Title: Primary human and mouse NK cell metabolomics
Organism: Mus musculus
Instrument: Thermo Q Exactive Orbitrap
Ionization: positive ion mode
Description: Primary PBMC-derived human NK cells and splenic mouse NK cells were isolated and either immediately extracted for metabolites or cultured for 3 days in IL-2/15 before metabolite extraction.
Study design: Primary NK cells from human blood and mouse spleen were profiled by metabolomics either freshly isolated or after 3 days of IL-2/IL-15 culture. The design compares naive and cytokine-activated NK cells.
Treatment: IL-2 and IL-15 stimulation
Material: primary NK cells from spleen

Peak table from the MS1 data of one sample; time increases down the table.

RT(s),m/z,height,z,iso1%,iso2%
1025,123.092,2.4e3,-,-,-
1025,137.108,2.4e3,-,-,-
1025,121.089,1.7e3,-,-,-
1025,225.123,1.6e3,-,-,-
1025,283.154,1.5e3,-,-,-
1025,186.120,1.3e3,-,-,-
1028,125.060,2.4e3,-,-,-
1028,131.118,2.0e3,-,-,-
1028,300.180,1.9e3,-,-,-
1028,359.205,1.8e3,-,-,-
1030,151.076,1.8e3,-,-,-
1030,124.084,1.7e3,-,-,-
1032,302.196,2.1e3,-,-,-
1032,255.232,2.0e3,-,-,-
1032,262.144,1.9e3,-,-,-
1035,244.118,2.6e3,-,-,-
1035,111.117,2.2e3,-,-,-
1035,211.097,2.1e3,-,-,-
1035,300.202,2.1e3,-,-,-
1035,278.196,1.7e3,-,-,-
1037,225.149,2.6e3,-,-,-
1037,135.117,2.6e3,-,-,-
1037,177.091,2.4e3,-,-,-
1037,267.159,1.8e3,-,-,-
1037,271.227,1.7e3,-,-,-
1037,129.066,1.6e3,-,-,-
1040,223.144,3.1e3,-,-,-
1040,197.129,2.3e3,-,-,-
1040,286.165,2.0e3,-,-,-
1042,165.022,2.3e3,-,-,-
1042,229.107,2.2e3,-,-,-
1042,125.108,1.9e3,-,-,-
1045,244.191,2.6e3,-,-,-
1045,238.144,2.1e3,-,-,-
1047,159.158,2.3e3,-,-,-
1047,316.175,2.3e3,-,-,-
1047,232.118,2.1e3,-,-,-
1047,123.092,2.0e3,-,-,-
1047,139.050,1.7e3,-,-,-
1050,152.107,8.6e3,-,-,-
1050,152.047,2.4e3,-,-,-
1050,168.946,2.4e3,-,-,-
1050,348.238,2.2e3,-,-,-
1050,140.021,1.6e3,-,-,-
1052,249.123,2.1e3,-,-,-
1052,269.247,2.1e3,-,-,-
1052,220.154,2.0e3,-,-,-
1052,234.170,1.9e3,-,-,-
1052,246.206,1.7e3,-,-,-
1055,128.954,1.3e4,-,-,-
1055,256.059,3.3e3,-,-,-
1055,157.134,2.2e3,-,-,-
1055,120.048,2.1e3,-,-,-
1055,261.160,1.9e3,-,-,-
1055,214.108,1.8e3,-,-,-
1055,124.084,1.3e3,-,-,-
1057,210.149,2.7e3,-,-,-
1057,137.984,2.6e3,-,-,-
1057,212.033,2.2e3,-,-,-
1060,253.143,2.7e3,-,-,-
1060,429.279,2.5e3,-,-,-
1060,169.159,2.3e3,-,-,-
1060,226.107,2.3e3,-,-,-
1062,149.133,1.4e3,-,-,-
1065,125.100,2.6e3,-,-,-
1065,162.128,2.5e3,-,-,-
1065,208.134,2.1e3,-,-,-
1067,201.149,2.1e3,-,-,-
1067,213.131,2.1e3,-,-,-
1067,88.040,2.0e3,-,-,-
1070,225.185,2.2e3,-,-,-
1070,229.118,2.0e3,-,-,-
1070,136.022,2.0e3,-,-,-
1070,157.134,1.6e3,-,-,-
1072,251.978,1.8e3,-,-,-
1072,161.050,1.8e3,-,-,-
1072,255.232,1.7e3,-,-,-
1072,326.196,1.7e3,-,-,-
1072,243.149,1.7e3,-,-,-
1072,286.201,1.7e3,-,-,-
1075,165.068,2.6e3,-,-,-
1075,436.342,2.0e3,-,-,-
1077,244.202,3.0e3,-,-,-
1077,230.248,2.6e3,-,-,-
1077,274.201,2.6e3,-,-,-
1077,227.175,2.1e3,-,-,-
1077,125.060,1.9e3,-,-,-
1077,292.212,1.8e3,-,-,-
1077,200.165,1.7e3,-,-,-
1080,133.101,2.7e3,-,-,-
1080,126.103,2.0e3,-,-,-
1082,192.123,2.2e3,-,-,-
1082,300.180,2.1e3,-,-,-
1082,168.044,1.8e3,-,-,-
1085,74.095,2.2e3,-,-,-
1085,308.170,2.1e3,-,-,-
1085,241.216,1.8e3,-,-,-
1087,122.007,2.5e3,-,-,-
1087,251.200,2.0e3,-,-,-
1087,211.144,1.8e3,-,-,-
1087,220.154,1.7e3,-,-,-
1090,89.072,2.7e3,-,-,-
1090,227.164,2.4e3,-,-,-
1090,143.118,1.9e3,-,-,-
1090,147.102,1.8e3,-,-,-
1092,269.175,2.4e3,-,-,-
1092,229.118,1.6e3,-,-,-
1092,132.066,1.6e3,-,-,-
1092,362.217,1.6e3,-,-,-
1095,286.165,2.6e3,-,-,-
1095,251.128,2.6e3,-,-,-
1095,380.173,2.2e3,-,-,-
1095,684.202,2.0e3,-,-,-
1095,222.149,1.7e3,-,-,-
1095,209.165,1.7e3,-,-,-
1097,212.077,2.5e3,-,-,-
1097,238.144,2.1e3,-,-,-
1097,283.154,1.8e3,-,-,-
1100,134.097,2.3e3,-,-,-
1100,120.048,2.2e3,-,-,-
1100,258.206,2.1e3,-,-,-
1100,170.081,2.0e3,-,-,-
1100,170.089,2.0e3,-,-,-
1100,161.050,1.7e3,-,-,-
1102,176.092,1.8e3,-,-,-
1102,255.232,1.7e3,-,-,-
1102,209.158,1.7e3,-,-,-
1102,225.123,1.5e3,-,-,-
1105,354.212,1.4e3,-,-,-
1107,157.029,2.7e3,-,-,-
1107,137.108,2.0e3,-,-,-
1107,147.113,1.8e3,-,-,-
1110,260.222,2.2e3,-,-,-
1110,300.180,1.9e3,-,-,-
1113,254.139,2.7e3,-,-,-
1113,464.373,2.5e3,-,-,-
1113,150.128,2.1e3,-,-,-
1113,240.159,1.8e3,-,-,-
1113,209.129,1.6e3,-,-,-
1115,235.081,2.8e3,-,-,-
1115,135.081,2.4e3,-,-,-
1115,271.154,2.3e3,-,-,-
1115,401.247,2.3e3,-,-,-
1115,155.118,2.3e3,-,-,-
1115,162.113,2.2e3,-,-,-
1115,194.175,2.1e3,-,-,-
1115,318.227,2.0e3,-,-,-
1115,273.960,1.8e3,-,-,-
1115,192.123,1.7e3,-,-,-
1115,203.128,1.7e3,-,-,-
1115,139.050,1.5e3,-,-,-
1118,308.170,3.4e3,-,-,-
1118,220.154,2.2e3,-,-,-
1118,226.107,2.1e3,-,-,-
1118,154.990,1.9e3,-,-,-
1118,373.945,1.8e3,-,-,-
1118,229.118,1.7e3,-,-,-
1120,147.102,1.9e3,-,-,-
1120,316.175,1.7e3,-,-,-
1120,219.983,1.6e3,-,-,-
1123,212.086,1.0e4,-,-,-
1123,177.128,2.4e3,-,-,-
1123,157.097,2.1e3,-,-,-
1123,211.097,2.0e3,-,-,-
1123,300.217,1.7e3,-,-,-
1123,213.131,1.6e3,-,-,-
1126,134.118,2.5e3,-,-,-
1126,218.175,1.9e3,-,-,-
1128,139.087,2.7e3,-,-,-
1128,331.174,2.2e3,-,-,-
1128,322.222,2.0e3,-,-,-
1128,196.097,2.0e3,-,-,-
1128,159.157,1.8e3,-,-,-
1128,221.074,1.8e3,-,-,-
1128,346.982,1.7e3,-,-,-
1130,152.047,3.0e3,-,-,-
1130,181.939,2.6e3,-,-,-
1130,98.097,2.3e3,-,-,-
1130,212.112,2.3e3,-,-,-
1130,91.055,1.8e3,-,-,-
1132,231.123,2.4e3,-,-,-
1132,223.169,1.8e3,-,-,-
1135,452.322,2.6e3,-,-,-
1135,214.107,1.9e3,-,-,-
1135,151.076,1.8e3,-,-,-
1135,288.144,1.6e3,-,-,-
1138,251.128,2.4e3,-,-,-
1138,170.081,2.0e3,-,-,-
1138,166.123,2.0e3,-,-,-
1138,89.108,1.9e3,-,-,-
1138,278.196,1.7e3,-,-,-
1140,211.169,2.4e3,-,-,-
1140,230.248,2.4e3,-,-,-
1140,107.086,2.0e3,-,-,-
1140,200.164,1.9e3,-,-,-
1140,227.175,1.6e3,-,-,-
1140,264.144,1.6e3,-,-,-
1140,169.159,1.5e3,-,-,-
1140,115.087,1.4e3,-,-,-
1143,143.070,2.3e3,-,-,-
